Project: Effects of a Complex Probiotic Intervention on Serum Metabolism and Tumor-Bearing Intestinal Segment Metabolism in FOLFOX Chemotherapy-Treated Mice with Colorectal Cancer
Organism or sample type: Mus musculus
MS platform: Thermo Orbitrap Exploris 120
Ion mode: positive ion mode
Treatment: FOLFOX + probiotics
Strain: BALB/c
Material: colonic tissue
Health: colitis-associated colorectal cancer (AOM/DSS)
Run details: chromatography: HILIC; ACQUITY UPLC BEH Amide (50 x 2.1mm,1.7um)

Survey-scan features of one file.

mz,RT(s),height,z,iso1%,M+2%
433.216,269,2.6e5,-,-,-
201.964,269,1.9e5,-,-,-
233.149,269,2.2e6,1,11,-
287.189,269,3.7e5,2,30,-
517.742,269,3.7e5,2,47,-
652.806,269,3.5e5,-,-,-
543.075,269,3.4e5,-,-,-
426.246,269,3.4e5,-,-,-
387.089,269,2.5e5,-,-,-
338.076,270,1.2e6,1,9,-
179.982,270,3.9e5,-,-,-
327.009,270,2.4e5,-,-,-
417.732,270,2.4e5,-,-,-
321.001,270,2.3e5,-,-,-
301.187,270,2.2e5,-,-,-
375.098,270,2.2e5,-,-,-
302.164,271,2.3e6,2,26,-
424.064,271,1.8e6,1,8,-
164.008,271,1.7e6,-,-,-
305.027,271,1.7e6,1,5,-
446.046,271,5.5e5,-,-,-
565.084,271,4.8e5,-,-,-
498.254,271,4.2e5,2,47,-
406.146,271,3.8e5,-,-,-
488.258,271,3.0e5,-,-,-
491.755,271,2.0e5,2,54,-
284.651,271,2.0e5,-,-,-
565.603,271,6.3e5,3,78,-
220.003,271,5.5e5,-,-,-
304.161,271,5.2e5,-,-,-
422.978,271,2.8e5,-,-,-
299.970,271,2.7e5,-,-,-
343.012,271,2.1e5,-,-,-
605.310,272,1.7e6,2,66,-
410.725,272,2.3e5,2,46,-
350.066,273,1.3e6,1,13,-
1018.977,273,2.5e5,-,-,-
1019.263,273,2.3e5,-,-,-
1018.834,273,2.0e5,-,-,-
717.875,273,2.0e5,-,-,-
368.077,273,1.9e5,-,-,-
478.919,273,8.8e5,3,73,-
307.083,273,3.8e5,-,-,-
669.079,273,3.5e5,1,30,-
556.137,273,3.2e5,-,-,-
1019.118,273,2.8e5,-,-,-
571.273,273,2.7e5,-,-,-
530.597,273,2.0e5,3,119,-
174.112,273,2.0e5,-,-,-
635.141,274,8.5e5,1,24,-
754.179,274,7.1e5,-,-,-
185.070,274,5.5e5,-,-,-
763.906,274,3.0e5,2,73,-
433.561,274,3.0e5,-,-,-
262.152,274,2.7e5,-,-,-
651.114,274,2.4e5,-,-,-
681.048,275,1.4e6,3,107,-
647.365,275,4.5e5,3,94,-
601.334,275,3.2e5,1,33,-
577.352,275,2.9e5,-,-,-
678.890,275,2.1e5,-,-,-
457.259,275,8.0e5,2,59,-
315.700,275,6.1e5,2,36,-
455.240,275,4.0e5,3,75,-
416.736,275,3.3e5,-,-,-
379.936,275,2.1e5,-,-,-
184.087,276,2.2e6,-,-,-
754.660,276,1.3e6,-,-,-
893.457,276,9.9e5,3,105,-
1022.526,276,8.6e5,-,-,-
634.027,276,7.8e5,-,-,-
288.149,276,3.9e5,-,-,-
663.884,276,3.0e5,2,93,-
455.155,276,2.0e5,-,-,-
929.489,277,1.4e6,2,110,-
325.092,277,9.7e5,-,-,-
347.074,277,8.9e5,-,-,-
754.410,277,5.9e5,-,-,-
273.174,277,5.7e5,-,-,-
637.312,277,5.0e5,-,-,-
394.087,277,3.8e5,-,-,-
1045.532,277,2.1e5,2,97,-
222.029,277,1.9e6,-,-,-
524.958,277,6.7e5,-,-,-
243.074,277,4.5e5,-,-,-
158.128,277,4.2e5,-,-,-
344.210,277,3.9e5,-,-,-
465.025,277,1.9e5,-,-,-
185.071,278,2.7e6,-,-,-
342.016,278,1.2e6,-,-,-
125.000,278,8.7e5,-,-,-
487.098,278,6.9e5,-,-,-
86.096,278,6.8e5,-,-,-
204.147,278,6.7e5,-,-,-
98.985,278,5.6e5,-,-,-
440.243,278,4.8e5,-,-,-
480.577,278,4.8e5,-,-,-
389.120,278,4.0e5,-,-,-
352.064,278,2.8e5,-,-,-
992.549,278,2.6e5,-,-,-
